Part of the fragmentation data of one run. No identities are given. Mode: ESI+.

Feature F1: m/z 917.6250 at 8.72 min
99.080 = 20
101.097 = 11
117.090 = 26
157.122 = 12
166.126 = 13
175.133 = 25
208.138 = 9
215.146 = 13
233.172 = 19
273.184 = 9
349.259 = 14
447.290 = 13
505.339 = 15
563.390 = 12
593.388 = 10
621.416 = 10
679.453 = 17
709.479 = 13
829.549 = 13
829.600 = 11
830.067 = 18
830.557 = 17
844.568 = 19
845.090 = 20
914.134 = 13
915.139 = 61
915.646 = 39
917.628 = 1000

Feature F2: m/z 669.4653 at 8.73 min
87.045 = 15
99.080 = 30
101.078 = 13
101.096 = 25
108.084 = 34
115.075 = 15
117.091 = 85
137.108 = 36
157.120 = 18
166.126 = 19
173.154 = 16
175.133 = 35
177.112 = 13
185.135 = 14
214.153 = 16
215.145 = 15
231.196 = 16
233.175 = 30
243.178 = 13
273.186 = 18
330.238 = 15
447.280 = 13
505.333 = 13
666.992 = 36
667.444 = 34
667.487 = 41
667.778 = 15
669.465 = 1000

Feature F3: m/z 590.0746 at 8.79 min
81.031 = 403
87.045 = 381
99.080 = 403
108.085 = 1000
115.075 = 391
117.090 = 793
137.106 = 636
157.122 = 341
166.129 = 369
175.132 = 527
186.124 = 585
191.130 = 172
195.150 = 269
195.804 = 307
215.148 = 591
233.174 = 411
244.165 = 255
273.186 = 254
291.217 = 212
293.204 = 159
302.209 = 207
331.210 = 168
389.249 = 334
447.294 = 218
505.335 = 230
549.355 = 157
563.377 = 325
587.552 = 218

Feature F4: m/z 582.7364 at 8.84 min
81.031 = 548
99.081 = 372
101.097 = 312
108.086 = 464
115.073 = 358
117.090 = 1000
157.102 = 494
175.132 = 858
186.125 = 614
215.144 = 539
233.176 = 506
244.166 = 782
247.830 = 672
267.178 = 729
273.186 = 833
302.209 = 374
380.244 = 679
380.749 = 354
389.249 = 887
409.269 = 702
411.365 = 497
438.287 = 473
438.789 = 345
447.293 = 715
467.306 = 511
496.330 = 424
505.331 = 395
563.378 = 520

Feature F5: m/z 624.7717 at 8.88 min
227.926 = 23
245.936 = 26
289.941 = 20
331.953 = 26
393.972 = 35
413.974 = 23
475.992 = 22
477.989 = 27
540.006 = 81
558.017 = 25
622.029 = 1000
623.032 = 174

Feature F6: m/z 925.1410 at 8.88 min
99.082 = 49
101.096 = 19
108.085 = 14
115.076 = 22
117.090 = 55
157.124 = 18
166.129 = 15
175.131 = 55
204.154 = 35
233.175 = 40
273.184 = 15
291.213 = 33
320.236 = 18
378.273 = 14
447.296 = 14
465.340 = 14
679.465 = 16
737.505 = 13
795.551 = 14
845.089 = 13
873.090 = 30
922.005 = 57
922.155 = 45
922.661 = 44
923.000 = 24
923.162 = 36
923.630 = 162
925.137 = 1000

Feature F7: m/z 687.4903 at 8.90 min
81.031 = 445
87.045 = 200
99.080 = 323
101.095 = 255
108.085 = 297
115.076 = 176
115.112 = 730
117.092 = 675
137.106 = 218
157.120 = 172
166.126 = 264
173.153 = 519
175.131 = 342
185.135 = 505
186.124 = 121
195.151 = 101
214.154 = 1000
215.147 = 145
231.193 = 220
233.178 = 253
235.160 = 105
243.176 = 636
272.195 = 289
289.240 = 131
301.218 = 112
330.237 = 117
347.277 = 118
685.525 = 145

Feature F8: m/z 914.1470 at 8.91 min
99.080 = 575
101.097 = 506
115.075 = 506
117.092 = 1000
157.122 = 702
159.135 = 425
175.132 = 938
186.123 = 524
215.146 = 548
233.175 = 403
235.159 = 429
244.164 = 873
266.178 = 548
273.188 = 964
302.209 = 698
302.715 = 557
389.257 = 464
491.318 = 391
505.338 = 881
563.379 = 613
621.417 = 571
679.465 = 609
723.484 = 561
737.502 = 550
795.538 = 536
910.118 = 794
910.602 = 581
911.117 = 448

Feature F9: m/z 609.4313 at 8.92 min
81.032 = 238
87.045 = 389
99.079 = 530
101.097 = 246
108.085 = 633
115.074 = 242
117.091 = 1000
137.107 = 522
157.121 = 199
159.121 = 140
166.127 = 479
175.131 = 371
176.793 = 145
186.127 = 253
195.147 = 199
195.805 = 220
196.140 = 144
206.136 = 146
215.151 = 483
233.173 = 303
244.170 = 152
273.190 = 134
389.251 = 186
433.273 = 134
447.291 = 300
505.330 = 170
563.373 = 197
607.426 = 134

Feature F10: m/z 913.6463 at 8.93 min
101.096 = 413
115.076 = 533
117.091 = 1000
157.121 = 385
175.131 = 718
186.123 = 373
215.145 = 470
237.159 = 461
244.166 = 583
266.178 = 375
273.189 = 472
291.218 = 368
302.208 = 720
389.252 = 465
447.302 = 547
505.337 = 370
549.361 = 377
563.375 = 566
621.420 = 619
679.463 = 518
723.485 = 366
737.500 = 667
781.522 = 371
795.540 = 459
839.563 = 349
909.611 = 497
910.117 = 537
910.612 = 373

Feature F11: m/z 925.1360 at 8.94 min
87.044 = 14
115.073 = 17
117.091 = 17
157.117 = 11
175.132 = 15
204.153 = 8
215.145 = 11
233.178 = 14
244.164 = 10
273.199 = 10
302.206 = 9
491.320 = 10
505.343 = 10
563.381 = 11
607.412 = 9
622.423 = 8
679.461 = 10
737.510 = 10
781.536 = 11
921.656 = 12
922.006 = 38
922.156 = 57
922.663 = 51
923.003 = 13
923.116 = 11
923.166 = 20
923.628 = 113
925.136 = 1000

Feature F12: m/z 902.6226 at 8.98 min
99.081 = 12
101.096 = 22
108.085 = 9
115.074 = 15
117.092 = 35
157.123 = 11
166.128 = 8
175.132 = 25
176.134 = 7
197.146 = 7
204.154 = 7
226.177 = 8
233.173 = 23
255.186 = 10
262.197 = 16
291.213 = 12
389.243 = 9
447.307 = 11
563.377 = 11
621.417 = 10
622.425 = 7
737.504 = 8
795.543 = 7
899.136 = 8
899.627 = 14
900.145 = 56
900.641 = 48
902.622 = 1000

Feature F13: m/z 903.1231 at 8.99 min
99.080 = 8
101.096 = 10
108.086 = 7
115.076 = 22
117.091 = 29
137.108 = 9
157.121 = 11
159.139 = 7
166.128 = 13
175.132 = 24
215.162 = 7
233.174 = 26
291.217 = 12
465.345 = 6
505.336 = 8
563.375 = 10
621.422 = 6
679.463 = 7
737.495 = 6
795.542 = 9
853.590 = 8
891.628 = 7
899.144 = 7
900.151 = 54
900.646 = 53
901.138 = 33
901.615 = 210
903.125 = 1000

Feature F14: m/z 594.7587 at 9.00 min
81.031 = 232
87.044 = 227
99.081 = 354
101.098 = 119
108.086 = 1000
115.075 = 319
117.092 = 646
137.106 = 672
157.117 = 157
166.127 = 360
175.132 = 432
185.115 = 136
186.125 = 388
195.147 = 283
195.805 = 473
206.139 = 118
215.151 = 410
233.174 = 357
244.165 = 179
253.190 = 119
273.185 = 154
291.218 = 122
389.251 = 271
411.361 = 356
445.276 = 155
447.295 = 154
505.334 = 252
563.370 = 193

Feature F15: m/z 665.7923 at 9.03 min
81.031 = 426
99.080 = 536
108.087 = 339
115.074 = 478
117.090 = 1000
137.104 = 302
157.120 = 355
175.132 = 968
185.114 = 295
233.174 = 561
244.173 = 380
247.831 = 378
267.177 = 375
311.204 = 302
389.251 = 371
409.260 = 272
417.259 = 339
446.289 = 291
447.291 = 295
475.309 = 300
475.812 = 281
503.319 = 323
533.350 = 288
609.402 = 313
609.747 = 382
637.417 = 281
663.449 = 451
664.114 = 268

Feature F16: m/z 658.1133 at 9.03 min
81.030 = 27
87.043 = 26
99.081 = 53
101.097 = 37
108.086 = 75
115.074 = 31
117.091 = 120
137.106 = 71
157.121 = 38
166.129 = 45
175.133 = 73
186.124 = 35
195.147 = 28
195.804 = 17
215.149 = 55
224.168 = 16
233.175 = 55
235.160 = 18
244.163 = 24
247.831 = 21
273.188 = 23
389.254 = 24
405.244 = 15
447.295 = 28
505.334 = 19
563.378 = 24
621.418 = 27
658.110 = 1000

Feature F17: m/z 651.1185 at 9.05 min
81.031 = 308
87.044 = 219
99.080 = 726
101.095 = 301
108.085 = 394
115.076 = 440
117.090 = 997
137.106 = 493
157.124 = 222
166.129 = 289
175.133 = 1000
176.137 = 232
186.126 = 309
195.151 = 232
215.144 = 350
233.174 = 493
247.830 = 406
257.834 = 223
267.175 = 267
277.177 = 232
395.251 = 332
438.289 = 352
447.296 = 328
453.290 = 240
467.307 = 273
482.313 = 248
511.337 = 266
648.092 = 223

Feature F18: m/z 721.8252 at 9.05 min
87.042 = 33
89.059 = 52
99.078 = 27
108.086 = 100
115.075 = 85
117.088 = 138
118.094 = 27
166.129 = 57
175.133 = 124
195.147 = 64
197.151 = 27
214.155 = 24
215.149 = 34
297.279 = 24
313.190 = 25
354.909 = 27
389.254 = 31
435.256 = 24
447.283 = 34
449.290 = 27
456.312 = 25
493.304 = 27
716.358 = 29
718.477 = 28
719.483 = 73
719.837 = 37
720.169 = 59
721.817 = 1000

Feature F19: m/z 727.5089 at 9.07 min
89.057 = 25
99.086 = 20
101.091 = 34
115.075 = 33
115.112 = 29
117.090 = 81
137.106 = 33
157.125 = 32
166.124 = 20
172.109 = 22
175.133 = 31
215.145 = 26
233.176 = 67
277.832 = 22
321.209 = 25
433.294 = 29
477.276 = 23
505.334 = 25
541.386 = 21
672.788 = 59
673.122 = 66
673.459 = 51
673.793 = 24
686.449 = 24
706.811 = 21
725.026 = 43
725.534 = 37
727.507 = 1000

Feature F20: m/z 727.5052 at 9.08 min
81.032 = 21
87.044 = 17
101.093 = 17
117.092 = 59
118.097 = 15
133.084 = 28
137.105 = 14
157.126 = 31
159.134 = 16
166.128 = 16
173.156 = 15
175.132 = 45
233.171 = 28
267.177 = 16
278.179 = 15
291.218 = 14
380.750 = 16
396.240 = 17
505.337 = 18
519.321 = 17
672.781 = 55
673.114 = 28
673.462 = 17
724.501 = 14
725.030 = 53
725.525 = 52
725.816 = 22
727.508 = 1000

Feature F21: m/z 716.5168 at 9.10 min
81.031 = 467
99.080 = 237
101.096 = 296
115.074 = 181
115.112 = 611
117.091 = 604
173.156 = 784
175.133 = 466
185.134 = 203
186.125 = 154
214.156 = 1000
231.193 = 168
233.176 = 438
243.174 = 508
267.178 = 190
272.198 = 430
272.698 = 162
301.220 = 229
301.719 = 222
403.248 = 165
429.279 = 160
447.295 = 150
461.294 = 211
505.338 = 153
563.369 = 151
658.107 = 349
658.445 = 632
658.776 = 313

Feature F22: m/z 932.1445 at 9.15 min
87.043 = 12
99.079 = 23
101.099 = 10
108.086 = 14
115.070 = 13
117.092 = 34
137.106 = 14
157.125 = 11
159.139 = 12
175.133 = 44
204.159 = 12
226.176 = 10
233.175 = 23
262.195 = 16
291.212 = 18
353.254 = 9
400.290 = 12
465.348 = 11
563.373 = 23
679.458 = 12
680.474 = 13
795.539 = 11
911.625 = 12
929.166 = 50
929.668 = 50
930.171 = 41
930.638 = 255
932.145 = 1000

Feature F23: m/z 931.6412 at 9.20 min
99.081 = 12
117.090 = 10
157.124 = 9
175.135 = 6
215.143 = 8
233.174 = 10
291.218 = 14
291.724 = 7
320.238 = 7
367.276 = 7
371.244 = 10
389.253 = 7
447.286 = 9
448.293 = 7
563.375 = 6
564.378 = 6
621.418 = 12
679.465 = 13
680.465 = 6
737.508 = 11
738.504 = 11
795.543 = 9
853.591 = 8
911.619 = 8
928.646 = 10
929.167 = 28
929.668 = 39
931.642 = 1000

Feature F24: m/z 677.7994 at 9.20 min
81.032 = 36
87.043 = 27
99.079 = 53
101.096 = 51
108.086 = 112
115.076 = 71
117.090 = 135
137.109 = 34
157.120 = 53
166.128 = 71
175.133 = 93
186.124 = 61
195.149 = 36
195.803 = 30
215.151 = 36
233.176 = 46
244.164 = 30
273.190 = 27
291.216 = 26
301.195 = 32
302.200 = 25
389.252 = 39
405.246 = 31
447.288 = 25
487.322 = 23
505.331 = 31
563.371 = 39
677.792 = 1000

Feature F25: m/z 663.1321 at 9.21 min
81.031 = 265
87.045 = 265
99.079 = 334
101.078 = 229
101.095 = 206
108.086 = 899
115.074 = 322
117.091 = 1000
137.105 = 451
157.122 = 293
161.120 = 135
166.129 = 394
175.133 = 527
186.125 = 301
195.148 = 145
195.805 = 232
206.141 = 207
215.148 = 417
224.169 = 160
233.176 = 410
244.165 = 175
273.187 = 217
291.216 = 181
389.243 = 166
447.289 = 198
505.336 = 137
563.382 = 137
661.463 = 216

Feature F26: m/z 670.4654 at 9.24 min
99.081 = 927
108.084 = 559
115.075 = 1000
117.091 = 952
157.123 = 451
175.131 = 625
215.146 = 492
233.171 = 939
247.831 = 695
258.163 = 457
273.182 = 451
305.872 = 524
389.252 = 489
395.250 = 708
409.267 = 578
424.276 = 521
438.291 = 518
447.288 = 508
453.295 = 514
460.299 = 463
467.311 = 463
467.812 = 438
482.315 = 438
496.329 = 470
511.841 = 486
563.383 = 470
667.770 = 495
668.110 = 755

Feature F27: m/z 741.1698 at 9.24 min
81.032 = 29
87.045 = 29
89.061 = 39
99.082 = 49
101.094 = 30
108.086 = 47
115.075 = 41
117.091 = 112
137.106 = 35
166.126 = 53
173.152 = 36
175.130 = 97
185.134 = 41
195.146 = 40
206.140 = 24
214.156 = 72
233.171 = 57
234.836 = 30
243.177 = 34
255.123 = 23
273.182 = 33
331.227 = 23
389.258 = 25
737.503 = 41
738.502 = 61
739.179 = 26
739.508 = 67
741.168 = 1000

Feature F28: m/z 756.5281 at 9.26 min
87.045 = 34
99.081 = 15
115.073 = 20
117.090 = 48
133.084 = 20
137.106 = 37
166.125 = 30
173.158 = 17
175.132 = 44
204.162 = 17
214.152 = 20
215.145 = 17
233.170 = 15
262.838 = 16
291.218 = 20
349.262 = 15
489.304 = 20
621.420 = 20
677.453 = 18
697.142 = 23
726.141 = 15
753.849 = 17
754.057 = 38
754.185 = 38
754.513 = 27
754.567 = 47
754.841 = 37
756.527 = 1000

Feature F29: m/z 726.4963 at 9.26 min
87.043 = 60
99.081 = 90
101.095 = 59
108.085 = 100
117.090 = 112
137.106 = 76
151.086 = 42
157.123 = 66
159.137 = 76
166.128 = 91
175.134 = 109
190.136 = 39
195.151 = 46
215.147 = 83
224.169 = 39
233.178 = 54
313.201 = 40
322.221 = 43
447.297 = 48
505.332 = 51
521.331 = 48
651.428 = 76
667.432 = 39
672.777 = 39
723.496 = 44
724.495 = 51
724.826 = 69
726.486 = 1000

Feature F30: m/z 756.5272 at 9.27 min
81.031 = 11
99.081 = 12
115.072 = 24
117.089 = 21
157.123 = 17
175.130 = 36
186.122 = 10
224.170 = 13
233.186 = 10
283.183 = 13
301.200 = 11
302.226 = 10
313.202 = 11
329.194 = 11
447.295 = 12
503.307 = 14
555.341 = 11
561.361 = 11
617.426 = 10
697.136 = 18
699.976 = 13
753.845 = 18
754.047 = 52
754.189 = 12
754.556 = 34
754.834 = 39
756.526 = 1000

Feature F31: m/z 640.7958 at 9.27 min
81.032 = 159
87.042 = 319
99.080 = 510
101.097 = 136
103.074 = 152
108.086 = 536
115.075 = 487
117.091 = 1000
137.103 = 175
157.120 = 130
166.125 = 116
175.133 = 975
176.135 = 130
186.121 = 166
188.146 = 132
195.147 = 118
204.154 = 192
228.147 = 123
233.174 = 485
286.860 = 139
291.212 = 159
349.255 = 125
389.265 = 187
437.285 = 118
447.298 = 157
487.329 = 150
503.319 = 159
638.424 = 265

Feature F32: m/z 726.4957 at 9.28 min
87.044 = 57
99.081 = 67
108.087 = 57
115.078 = 40
117.092 = 80
137.108 = 46
157.120 = 83
159.136 = 45
166.134 = 42
175.133 = 115
195.148 = 43
215.143 = 56
216.132 = 31
233.173 = 43
244.164 = 78
273.185 = 42
291.223 = 34
493.299 = 37
533.857 = 32
563.373 = 41
564.368 = 33
677.441 = 31
679.458 = 34
723.476 = 56
724.261 = 40
724.507 = 55
724.842 = 50
726.490 = 1000

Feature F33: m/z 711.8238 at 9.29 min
81.031 = 37
87.046 = 48
99.081 = 102
108.085 = 47
115.074 = 32
117.090 = 118
137.110 = 50
157.124 = 47
166.131 = 34
175.131 = 130
186.128 = 49
195.147 = 47
215.152 = 30
233.172 = 38
273.188 = 53
315.876 = 29
322.209 = 29
329.197 = 39
447.297 = 64
463.292 = 32
505.330 = 36
563.373 = 48
677.455 = 30
692.142 = 34
709.470 = 29
709.830 = 42
710.169 = 32
711.814 = 1000

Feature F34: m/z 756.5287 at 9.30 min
87.045 = 13
99.080 = 13
101.095 = 13
108.087 = 8
115.074 = 14
115.114 = 7
117.091 = 25
137.106 = 11
157.123 = 9
173.147 = 8
175.133 = 25
195.151 = 10
214.154 = 9
233.173 = 11
243.179 = 10
272.193 = 7
272.699 = 7
697.144 = 12
697.469 = 9
753.849 = 11
754.047 = 49
754.186 = 16
754.546 = 58
754.847 = 17
756.527 = 1000

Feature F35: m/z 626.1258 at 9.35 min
87.044 = 42
99.082 = 21
108.086 = 83
115.076 = 27
117.091 = 80
137.107 = 30
166.126 = 21
175.135 = 70
195.147 = 20
204.153 = 38
227.925 = 20
233.175 = 52
290.930 = 26
291.221 = 20
394.972 = 26
456.984 = 23
477.988 = 27
478.992 = 23
540.006 = 33
541.007 = 74
559.017 = 23
622.025 = 130
623.031 = 1000
624.035 = 221

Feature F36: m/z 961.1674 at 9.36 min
87.047 = 9
99.079 = 22
115.073 = 14
117.089 = 15
157.123 = 18
175.134 = 24
176.138 = 13
233.173 = 24
291.213 = 20
313.200 = 11
331.214 = 16
445.272 = 17
563.380 = 11
679.481 = 14
737.494 = 14
789.536 = 11
795.550 = 20
796.547 = 12
848.558 = 9
853.587 = 10
880.615 = 13
957.666 = 10
958.188 = 49
958.645 = 22
958.693 = 34
959.190 = 46
959.658 = 157
961.165 = 1000

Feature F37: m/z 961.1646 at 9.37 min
87.043 = 11
99.080 = 14
115.079 = 10
117.092 = 20
175.134 = 18
291.221 = 8
301.684 = 7
302.211 = 9
302.708 = 10
314.200 = 7
447.292 = 8
505.335 = 24
563.373 = 7
621.419 = 20
679.453 = 12
737.525 = 11
795.536 = 7
796.545 = 10
854.573 = 7
881.122 = 8
911.635 = 11
957.969 = 8
958.194 = 48
958.681 = 41
959.185 = 41
959.558 = 10
959.652 = 117
961.166 = 1000

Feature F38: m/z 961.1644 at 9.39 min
117.091 = 9
175.137 = 10
233.175 = 12
291.220 = 12
447.289 = 6
563.375 = 11
564.381 = 7
619.394 = 8
621.433 = 10
622.418 = 9
679.456 = 9
708.407 = 7
735.493 = 7
737.527 = 18
757.536 = 7
796.562 = 6
854.599 = 8
880.602 = 6
952.386 = 6
953.347 = 6
954.251 = 7
958.189 = 47
958.696 = 43
959.089 = 7
959.191 = 27
959.590 = 11
959.658 = 133
961.164 = 1000

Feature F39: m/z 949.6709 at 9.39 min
99.078 = 440
101.096 = 390
115.076 = 309
117.092 = 1000
175.133 = 785
186.126 = 603
215.147 = 366
244.165 = 744
273.187 = 947
302.210 = 617
331.230 = 684
360.248 = 309
389.264 = 507
447.295 = 325
505.336 = 622
563.372 = 753
619.404 = 321
621.419 = 572
679.463 = 813
737.508 = 744
795.542 = 500
796.535 = 452
853.584 = 634
854.587 = 385
911.627 = 392
945.648 = 457
946.141 = 823
946.647 = 562

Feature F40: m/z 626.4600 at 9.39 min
87.045 = 40
99.080 = 54
108.085 = 161
115.074 = 33
117.090 = 141
137.107 = 35
157.120 = 36
166.128 = 60
175.132 = 157
206.972 = 23
228.913 = 25
229.923 = 25
233.175 = 67
245.928 = 29
246.922 = 33
247.930 = 43
269.936 = 21
479.026 = 23
541.004 = 57
622.034 = 27
623.031 = 1000
623.408 = 43
623.676 = 22
624.034 = 158
624.428 = 21

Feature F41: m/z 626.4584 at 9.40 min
87.045 = 43
99.081 = 96
101.095 = 53
108.086 = 89
115.074 = 86
117.091 = 286
137.106 = 148
157.122 = 38
166.128 = 72
175.133 = 141
195.151 = 45
204.155 = 34
227.929 = 30
229.922 = 32
233.175 = 109
243.947 = 30
289.945 = 41
291.222 = 34
425.314 = 31
476.996 = 32
478.978 = 33
540.005 = 31
541.010 = 102
541.996 = 31
559.016 = 48
622.032 = 42
623.032 = 1000
624.034 = 236

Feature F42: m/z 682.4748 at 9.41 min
81.031 = 169
87.045 = 540
99.082 = 334
101.099 = 221
108.086 = 692
115.076 = 501
117.090 = 1000
137.107 = 495
157.119 = 266
166.128 = 526
175.132 = 561
186.124 = 380
195.146 = 278
195.806 = 289
206.140 = 296
214.135 = 172
215.147 = 497
233.173 = 496
244.164 = 215
273.187 = 185
331.220 = 169
389.253 = 206
447.300 = 198
505.333 = 203
563.379 = 238
679.467 = 253
680.470 = 198
680.799 = 159

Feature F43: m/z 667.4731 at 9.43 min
81.031 = 291
99.080 = 789
108.086 = 965
115.077 = 892
117.090 = 1000
137.107 = 709
157.121 = 477
159.119 = 408
166.129 = 415
175.131 = 626
185.117 = 419
195.144 = 356
195.803 = 336
208.138 = 304
215.149 = 346
233.176 = 688
244.160 = 263
266.186 = 280
291.212 = 339
389.257 = 363
447.285 = 360
505.333 = 387
563.377 = 439
648.424 = 405
663.787 = 477
664.117 = 488
664.429 = 311
665.432 = 284

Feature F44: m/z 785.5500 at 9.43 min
117.089 = 44
157.123 = 27
166.127 = 26
175.130 = 58
185.100 = 29
186.121 = 27
215.149 = 42
233.174 = 49
266.173 = 27
273.187 = 32
363.197 = 27
389.237 = 38
447.274 = 26
516.350 = 29
563.865 = 26
592.887 = 26
628.406 = 25
681.443 = 28
726.159 = 42
726.488 = 45
726.821 = 45
730.148 = 27
730.831 = 65
731.176 = 52
781.549 = 26
783.070 = 63
783.578 = 52
785.551 = 1000

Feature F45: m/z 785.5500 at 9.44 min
87.045 = 61
99.080 = 20
101.098 = 24
115.072 = 21
117.091 = 57
157.119 = 20
173.158 = 22
175.133 = 38
273.187 = 18
289.238 = 21
476.301 = 20
563.347 = 20
621.403 = 19
726.154 = 46
726.489 = 24
726.824 = 38
730.157 = 25
730.826 = 62
731.169 = 28
737.508 = 28
755.478 = 25
765.846 = 18
781.536 = 22
782.538 = 34
783.075 = 73
783.583 = 72
784.038 = 36
785.550 = 1000

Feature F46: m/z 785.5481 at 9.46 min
99.081 = 17
115.075 = 15
117.093 = 18
175.131 = 29
214.153 = 16
215.148 = 16
233.171 = 17
292.845 = 15
302.704 = 14
407.228 = 16
438.283 = 15
439.292 = 20
467.306 = 15
504.315 = 20
505.335 = 25
563.372 = 18
679.454 = 18
726.504 = 21
727.495 = 22
730.819 = 37
731.166 = 41
731.496 = 50
737.500 = 22
781.505 = 20
783.065 = 45
783.576 = 31
783.861 = 17
785.548 = 1000

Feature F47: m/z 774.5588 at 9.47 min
81.033 = 306
99.081 = 165
101.096 = 111
115.076 = 134
115.112 = 475
117.090 = 133
173.153 = 321
175.133 = 167
185.136 = 217
206.142 = 172
214.155 = 1000
231.196 = 120
233.177 = 142
243.176 = 346
272.199 = 208
272.700 = 131
289.243 = 97
301.219 = 179
301.722 = 143
311.209 = 122
447.291 = 111
485.338 = 115
487.318 = 127
679.462 = 99
716.151 = 213
716.482 = 181
737.500 = 127
770.520 = 158

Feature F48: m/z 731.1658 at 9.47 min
89.062 = 52
99.082 = 39
101.059 = 36
108.085 = 83
115.078 = 42
117.092 = 121
137.105 = 52
157.123 = 80
166.129 = 44
175.133 = 131
177.123 = 35
186.125 = 80
215.145 = 75
219.158 = 41
243.163 = 33
244.165 = 51
271.147 = 40
273.188 = 46
505.332 = 42
621.416 = 36
727.161 = 48
727.495 = 48
727.578 = 34
728.554 = 33
728.822 = 34
729.178 = 36
729.508 = 55
731.161 = 1000

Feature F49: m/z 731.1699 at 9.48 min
81.031 = 44
87.046 = 41
101.099 = 37
103.077 = 26
108.088 = 25
115.073 = 68
117.089 = 54
137.105 = 60
175.131 = 71
195.151 = 31
219.157 = 31
233.176 = 101
235.162 = 28
243.169 = 25
244.165 = 30
313.196 = 26
347.240 = 27
360.259 = 26
467.311 = 25
489.818 = 27
505.326 = 29
565.345 = 32
682.456 = 25
700.810 = 31
709.515 = 29
727.495 = 32
729.502 = 52
731.162 = 1000

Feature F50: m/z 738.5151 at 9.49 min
99.081 = 198
101.097 = 126
117.090 = 317
157.121 = 151
175.132 = 423
179.118 = 110
233.176 = 173
277.179 = 108
291.218 = 135
316.202 = 113
325.213 = 108
333.189 = 112
409.261 = 117
417.263 = 156
431.289 = 149
446.276 = 189
505.337 = 130
682.130 = 1000
682.466 = 718
682.799 = 419
683.135 = 261
683.462 = 223
723.488 = 113
735.032 = 191
735.498 = 259
735.826 = 151
736.143 = 210
738.510 = 146

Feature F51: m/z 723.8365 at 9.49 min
101.094 = 353
103.075 = 302
108.086 = 489
115.077 = 651
117.092 = 1000
157.123 = 412
175.138 = 474
186.122 = 294
213.109 = 283
233.169 = 533
238.823 = 265
259.171 = 357
267.180 = 353
301.197 = 334
387.237 = 254
415.260 = 334
447.297 = 456
482.320 = 265
503.315 = 349
667.109 = 257
667.444 = 419
667.790 = 658
668.125 = 323
668.786 = 298
720.818 = 268
721.151 = 658
721.473 = 555
721.799 = 250
